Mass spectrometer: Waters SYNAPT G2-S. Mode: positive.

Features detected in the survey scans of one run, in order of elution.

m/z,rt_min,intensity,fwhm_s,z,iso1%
242.280,13.95,5.4e2,24,-,-
802.112,13.95,5.2e2,4,-,-
741.295,13.96,9.3e2,15,-,-
686.232,13.96,8.4e2,24,-,-
518.167,13.96,6.0e2,15,-,-
706.341,13.96,5.9e2,5,-,-
418.145,13.96,5.9e2,5,-,-
883.362,13.96,5.5e2,4,-,-
576.267,13.96,5.3e2,5,-,-
533.229,13.96,1.1e3,8,-,-
570.906,13.96,9.0e2,3,-,-
557.219,13.96,8.2e2,25,-,-
767.099,13.96,7.3e2,8,-,-
843.377,13.96,6.4e2,6,-,-
304.079,13.96,6.4e2,16,-,-
609.290,13.96,6.2e2,5,-,-
744.362,13.96,6.1e2,8,-,-
704.338,13.96,5.5e2,6,-,-
489.181,13.96,5.2e2,6,-,-
574.244,13.96,4.9e2,5,-,-
543.906,13.97,9.2e2,6,-,-
752.872,13.97,9.0e2,7,-,-
241.267,13.97,6.3e2,25,-,-
633.210,13.97,6.3e2,8,-,-
772.348,13.97,5.6e2,5,-,-
790.356,13.97,5.3e2,7,-,-
635.292,14.00,7.6e2,4,-,-
111.090,14.00,7.0e2,7,-,-
739.377,14.00,6.7e2,8,-,-
812.332,14.01,6.6e2,23,-,-
648.301,14.01,5.1e2,4,-,-
485.195,14.02,7.4e2,9,-,-
509.220,14.02,5.9e2,3,-,-
445.174,14.02,5.4e2,11,-,-
258.275,14.02,6.8e2,8,-,-
540.917,14.02,6.1e2,9,-,-
236.087,14.02,5.0e2,4,-,-
566.911,14.03,8.6e2,7,-,-
668.342,14.03,8.2e2,8,-,-
523.233,14.03,8.2e2,4,-,-
617.236,14.03,7.8e2,34,-,-
824.407,14.03,6.4e2,9,-,-
433.172,14.03,5.0e2,9,-,-
635.299,14.06,8.5e2,3,-,-
833.222,14.06,7.4e2,20,-,-
647.294,14.06,7.4e2,7,-,-
698.307,14.06,5.6e2,5,-,-
688.285,14.06,5.5e2,5,-,-
502.189,14.06,9.6e2,8,-,-
856.367,14.06,8.4e2,11,-,-
746.339,14.06,6.1e2,12,-,-
709.343,14.06,5.7e2,4,-,-
528.887,14.06,5.5e2,11,-,-
692.319,14.06,5.1e2,8,-,-
691.340,14.06,5.0e2,4,-,-
240.228,14.06,1.0e3,29,-,-
324.144,14.06,1.0e3,18,-,-
785.336,14.06,9.4e2,4,-,-
545.216,14.06,8.5e2,16,-,-
758.320,14.06,6.5e2,19,1,65
645.265,14.06,5.1e2,2,-,-
852.414,14.07,5.3e2,8,-,-
538.257,14.08,7.9e2,3,-,-
431.156,14.08,7.4e2,14,-,-
710.351,14.08,6.8e2,8,-,-
489.181,14.08,6.6e2,14,-,-
883.365,14.08,5.7e2,4,-,-
632.822,14.08,5.4e2,12,2,121
671.260,14.08,4.9e2,5,-,-
644.259,14.08,8.9e2,6,-,-
462.200,14.08,8.5e2,21,-,-
375.094,14.08,8.4e2,4,-,-
396.190,14.08,8.0e2,40,-,-
752.873,14.08,7.1e2,10,2,108
726.362,14.08,6.6e2,12,2,52
524.214,14.08,6.0e2,3,-,-
619.316,14.08,5.7e2,16,-,-
690.350,14.08,5.7e2,5,-,-
574.239,14.08,5.6e2,4,-,-
156.959,14.08,5.4e2,2,-,-
457.153,14.08,5.2e2,10,-,-
591.266,14.08,4.9e2,16,-,-
615.200,14.09,9.8e2,2,-,-
280.112,14.09,8.3e2,47,-,-
621.279,14.09,8.3e2,15,-,-
338.138,14.09,6.9e2,10,-,-
834.217,14.09,6.9e2,2,-,-
608.293,14.09,6.1e2,11,-,-
581.281,14.09,5.8e2,5,-,-
275.100,14.09,5.3e2,12,-,-
660.237,14.09,5.3e2,12,-,-
744.359,14.09,5.0e2,7,-,-
604.273,14.09,8.3e2,19,-,-
275.090,14.09,7.8e2,5,-,-
739.372,14.09,7.4e2,10,-,-
462.192,14.09,7.3e2,2,-,-
467.221,14.09,7.0e2,3,-,-
503.206,14.09,7.0e2,11,-,-
351.150,14.09,6.7e2,15,-,-
473.125,14.09,5.9e2,4,-,-
454.153,14.09,5.3e2,9,-,-
797.397,14.09,5.3e2,4,-,-
681.838,14.09,5.1e2,9,-,-
745.337,14.10,8.6e2,3,-,-
548.907,14.10,7.3e2,6,-,-
326.372,14.10,6.9e2,44,-,-
701.312,14.10,6.8e2,3,-,-
403.142,14.10,5.7e2,4,-,-
418.143,14.10,5.0e2,5,-,-
268.295,14.11,5.3e2,2,-,-
543.201,14.11,5.3e2,3,-,-
673.323,14.11,5.0e2,3,-,-
635.294,14.12,8.0e2,6,-,-
560.221,14.12,7.2e2,6,-,-
751.225,14.12,6.7e2,3,-,-
786.339,14.12,6.0e2,8,-,-
573.222,14.12,5.9e2,5,-,-
762.372,14.12,5.4e2,2,-,-
447.131,14.12,5.0e2,10,-,-
675.306,14.12,7.3e2,18,-,-
324.148,14.12,6.3e2,3,-,-
727.342,14.12,5.7e2,4,-,-
345.082,14.12,5.7e2,4,-,-
363.151,14.12,5.6e2,6,-,-
506.268,14.12,5.2e2,6,-,-
815.395,14.12,5.0e2,5,-,-
741.353,14.13,7.0e2,4,-,-
475.163,14.13,5.1e2,8,-,-
866.426,14.14,5.4e2,3,-,-
557.214,14.14,5.3e2,11,-,-
652.313,14.14,5.1e2,6,-,-
872.338,14.14,4.9e2,7,-,-
718.342,14.15,8.2e2,5,-,-
788.891,14.15,9.1e2,11,-,-
320.109,14.15,6.7e2,16,-,-
758.325,14.15,5.4e2,7,-,-
147.009,14.15,5.3e2,7,-,-
586.241,14.15,5.2e2,5,-,-
533.235,14.15,1.0e3,10,-,-
485.199,14.15,6.2e2,2,-,-
352.208,14.15,6.2e2,25,-,-
680.326,14.15,6.1e2,5,-,-
156.959,14.15,5.3e2,3,-,-
823.907,14.15,5.0e2,7,-,-
416.148,14.16,7.5e2,44,-,-
686.233,14.16,6.6e2,18,-,-
617.233,14.16,5.5e2,3,-,-
632.223,14.16,4.9e2,7,-,-
715.298,14.16,8.4e2,15,1,38
753.372,14.16,7.9e2,9,-,-
381.161,14.16,5.5e2,7,-,-
633.206,14.16,5.3e2,22,-,-
817.402,14.16,5.1e2,3,-,-
767.599,14.17,9.5e2,11,-,-
525.882,14.17,9.0e2,6,-,-
610.168,14.18,7.5e2,4,-,-
647.296,14.18,5.8e2,14,-,-
883.369,14.18,5.0e2,2,-,-
170.974,14.18,4.9e2,15,-,-
523.232,14.19,6.9e2,9,-,-
670.252,14.19,7.8e2,3,-,-
802.306,14.19,5.0e2,8,-,-
781.380,14.19,4.9e2,5,-,-
528.188,14.20,8.2e2,14,-,-
524.217,14.20,7.9e2,22,-,-
470.127,14.20,6.3e2,18,-,-
485.197,14.20,6.1e2,4,-,-
859.927,14.20,5.7e2,4,-,-
649.289,14.20,5.2e2,7,-,-
872.340,14.20,5.1e2,4,-,-
745.348,14.22,8.7e2,4,-,-
660.238,14.22,5.0e2,8,-,-
111.090,14.24,7.0e2,7,-,-
702.308,14.24,6.8e2,8,-,-
731.272,14.24,5.6e2,18,-,-
824.410,14.25,1.0e3,3,-,-
576.259,14.25,7.6e2,31,-,-
812.334,14.25,6.9e2,3,-,-
616.253,14.25,5.5e2,5,-,-
462.198,14.25,7.4e2,6,-,-
345.082,14.25,7.4e2,2,-,-
679.333,14.25,6.1e2,3,-,-
832.230,14.25,5.5e2,4,-,-
551.248,14.26,1.0e3,2,-,-
361.134,14.26,8.2e2,13,-,-
487.497,14.26,6.3e2,15,-,-
565.264,14.26,5.7e2,11,-,-
833.410,14.26,7.4e2,3,-,-
397.134,14.26,6.6e2,21,-,-
668.842,14.26,6.0e2,8,-,-
268.294,14.26,5.8e2,9,-,-
634.439,14.26,5.7e2,4,-,-
742.294,14.26,5.6e2,5,-,-
595.248,14.26,5.3e2,5,-,-
617.232,14.27,5.1e2,4,-,-
813.389,14.28,6.8e2,3,-,-
675.189,14.28,5.2e2,3,-,-
763.376,14.28,5.1e2,4,-,-
297.139,14.28,6.0e2,9,-,-
564.254,14.28,7.8e2,2,-,-
364.135,14.28,7.3e2,17,-,-
183.081,14.28,6.6e2,17,-,-
691.330,14.28,6.4e2,2,-,-
715.289,14.28,5.9e2,3,-,-
757.268,14.28,5.6e2,10,-,-
706.340,14.29,7.4e2,9,-,-
510.246,14.29,7.0e2,16,-,-
616.250,14.29,6.8e2,14,-,-
485.197,14.30,6.2e2,10,-,-
857.367,14.30,5.1e2,2,-,-
646.321,14.30,5.0e2,6,-,-
324.146,14.30,9.8e2,3,-,-
505.223,14.30,9.3e2,13,-,-
363.153,14.30,5.5e2,4,-,-
275.099,14.30,5.1e2,8,-,-
824.412,14.30,5.1e2,2,-,-
518.166,14.31,7.7e2,16,-,-
660.237,14.31,7.2e2,7,-,-
557.225,14.31,6.4e2,3,-,-
670.820,14.31,5.9e2,7,-,-
611.172,14.31,4.9e2,8,-,-
562.172,14.31,6.6e2,6,-,-
475.163,14.31,5.7e2,3,-,-
746.338,14.31,5.4e2,3,-,-
741.303,14.32,1.1e3,4,-,-
326.372,14.33,8.3e2,6,-,-
804.393,14.33,6.1e2,6,-,-
565.259,14.33,5.9e2,8,-,-
648.278,14.33,1.1e3,20,-,-
396.188,14.33,5.8e2,8,-,-
895.436,14.33,5.1e2,11,-,-
644.269,14.34,9.8e2,6,-,-
668.337,14.34,8.2e2,23,-,-
453.180,14.34,6.5e2,14,-,-
589.198,14.34,5.9e2,3,-,-
447.129,14.34,5.8e2,32,-,-
591.266,14.34,5.4e2,5,-,-
688.277,14.34,5.0e2,6,-,-
349.323,14.35,7.2e2,48,-,-
362.362,14.35,7.1e2,14,-,-
471.111,14.35,5.4e2,27,-,-
702.296,14.35,4.9e2,6,-,-
635.299,14.36,8.2e2,17,-,-
799.382,14.36,5.6e2,5,-,-
726.359,14.36,5.4e2,7,-,-
523.233,14.36,7.5e2,8,-,-
329.105,14.36,7.2e2,10,-,-
777.366,14.36,6.6e2,7,-,-
586.241,14.36,6.3e2,20,-,-
616.245,14.36,5.0e2,6,-,-
745.345,14.39,8.1e2,6,-,-
489.180,14.39,7.7e2,4,-,-
692.318,14.39,6.1e2,4,-,-
533.232,14.39,8.4e2,5,-,-
434.188,14.39,6.9e2,21,-,-
163.040,14.39,5.8e2,16,-,-
810.400,14.39,5.4e2,12,-,-
758.319,14.40,7.6e2,12,-,-
760.196,14.40,6.3e2,1,1,77
615.198,14.41,9.1e2,25,-,-
772.342,14.41,8.9e2,6,-,-
710.349,14.41,7.6e2,9,-,-
715.357,14.41,6.0e2,12,-,-
883.368,14.41,5.5e2,12,-,-
781.383,14.41,5.5e2,7,-,-
761.385,14.41,5.1e2,4,-,-
816.379,14.41,6.7e2,12,-,-
529.884,14.41,6.6e2,6,-,-
856.367,14.41,8.9e2,7,-,-
604.274,14.41,7.9e2,4,-,-
462.195,14.41,7.1e2,3,-,-
753.373,14.41,6.7e2,7,-,-
757.268,14.41,6.5e2,15,-,-
617.236,14.41,6.2e2,8,-,-
304.079,14.41,6.0e2,17,-,-
750.367,14.41,5.4e2,2,-,-
647.295,14.42,6.5e2,16,-,-
368.176,14.42,5.0e2,2,-,-
529.878,14.42,1.0e3,2,-,-
525.885,14.42,9.2e2,4,-,-
758.199,14.42,8.4e2,2,-,-
717.856,14.42,6.7e2,10,-,-
595.253,14.42,6.7e2,6,-,-
551.249,14.42,6.4e2,8,-,-
505.226,14.42,6.3e2,2,-,-
726.369,14.42,5.0e2,2,-,-
431.156,14.43,8.5e2,5,-,-
824.410,14.43,7.3e2,19,-,-
688.286,14.43,6.1e2,2,-,-
726.357,14.43,5.3e2,4,-,-
590.199,14.43,5.2e2,2,-,-
487.496,14.43,5.1e2,12,-,-
788.891,14.43,7.7e2,15,-,-
471.171,14.43,7.5e2,12,-,-
351.149,14.43,7.3e2,14,-,-
374.138,14.43,7.0e2,23,-,-
279.128,14.43,5.2e2,11,-,-
613.244,14.44,5.6e2,3,-,-
361.133,14.44,5.3e2,10,-,-
486.181,14.44,9.0e2,17,-,-
679.324,14.44,5.0e2,1,-,-
589.202,14.45,7.4e2,10,-,-
470.126,14.45,5.9e2,32,-,-
397.135,14.45,5.5e2,35,-,-
768.369,14.45,5.2e2,2,-,-
905.446,14.45,5.2e2,4,-,-
789.393,14.45,5.0e2,3,-,-
720.320,14.45,6.6e2,10,-,-
158.948,14.45,5.1e2,19,-,-
236.088,14.45,5.0e2,5,-,-
632.223,14.45,4.9e2,2,-,-
489.198,14.45,8.9e2,21,-,-
812.331,14.45,8.0e2,10,-,-
781.387,14.45,7.0e2,4,-,-
545.214,14.45,6.2e2,23,-,-
561.188,14.45,5.8e2,21,-,-
560.225,14.45,5.6e2,4,-,-
557.234,14.45,5.1e2,3,-,-
599.223,14.46,7.9e2,20,-,-
686.233,14.46,7.7e2,23,-,-
688.270,14.46,6.8e2,7,-,-
505.224,14.46,6.4e2,7,-,-
454.153,14.46,5.2e2,4,-,-
329.110,14.46,5.2e2,2,-,-
275.089,14.46,5.1e2,5,-,-
462.202,14.47,6.3e2,7,-,-
600.276,14.47,5.0e2,7,-,-
797.392,14.47,6.1e2,5,-,-
435.168,14.47,6.1e2,5,-,-
762.380,14.47,5.8e2,9,-,-
635.800,14.47,5.5e2,4,-,-
608.292,14.51,7.2e2,22,-,-
338.139,14.51,5.9e2,7,-,-
396.188,14.51,5.5e2,5,-,-
400.134,14.52,9.4e2,11,-,-
648.277,14.53,1.0e3,31,-,-
715.306,14.53,6.7e2,6,-,-
551.243,14.53,5.4e2,12,-,-
937.461,14.53,5.3e2,4,-,-
270.140,14.53,8.5e2,47,-,-
746.337,14.53,7.9e2,10,-,-
833.226,14.53,5.9e2,8,-,-
939.455,14.53,5.0e2,6,-,-
574.233,14.53,4.9e2,6,-,-
564.264,14.54,1.1e3,8,1,49
556.232,14.54,7.9e2,13,-,-
515.207,14.54,7.5e2,9,-,-
523.232,14.54,7.0e2,12,-,-
881.434,14.54,5.7e2,4,-,-
455.137,14.54,5.4e2,7,-,-
772.350,14.55,8.3e2,6,-,-
692.342,14.55,6.8e2,6,-,-
752.874,14.55,6.6e2,13,2,72
671.312,14.55,5.0e2,8,-,-
679.333,14.55,5.0e2,9,-,-
506.203,14.56,9.9e2,4,-,-
485.195,14.56,7.0e2,17,-,-
719.311,14.57,6.1e2,13,-,-
617.236,14.57,5.1e2,4,-,-
576.265,14.58,6.8e2,10,-,-
396.191,14.58,6.6e2,8,-,-
714.350,14.58,5.9e2,6,-,-
668.327,14.58,5.9e2,4,-,-
731.364,14.58,5.3e2,3,-,-
773.343,14.58,5.0e2,5,-,-
324.140,14.58,6.6e2,3,-,-
533.241,14.58,6.1e2,4,-,-
781.387,14.58,5.7e2,3,-,-
883.364,14.58,5.3e2,5,-,-
329.103,14.59,1.0e3,3,-,-
156.959,14.59,6.6e2,30,-,-
813.384,14.59,6.2e2,5,-,-
817.394,14.59,5.6e2,8,-,-
595.252,14.59,5.5e2,10,-,-
471.169,14.59,5.0e2,3,-,-
241.266,14.59,5.0e2,4,-,-
741.295,14.59,7.8e2,8,-,-
833.408,14.59,6.2e2,4,-,-
345.081,14.59,5.9e2,18,-,-
703.857,14.59,5.2e2,11,-,-
705.336,14.59,5.1e2,3,-,-
560.232,14.60,7.4e2,20,-,-
515.199,14.60,5.8e2,2,-,-
472.165,14.60,5.1e2,7,-,-
573.225,14.61,9.3e2,22,-,-
745.340,14.61,9.1e2,12,-,-
739.373,14.61,8.5e2,18,-,-
557.212,14.61,8.2e2,3,-,-
599.781,14.61,6.7e2,13,2,66
660.235,14.61,6.0e2,12,-,-
929.457,14.61,5.9e2,7,-,-
823.909,14.61,5.1e2,15,-,-
467.218,14.61,5.0e2,4,-,-
374.139,14.61,7.9e2,6,-,-
706.334,14.61,7.1e2,10,-,-
832.399,14.61,6.0e2,2,-,-
742.348,14.61,5.8e2,2,-,-
275.100,14.61,5.1e2,11,-,-
887.408,14.61,4.9e2,4,-,-
758.211,14.62,8.1e2,2,-,-
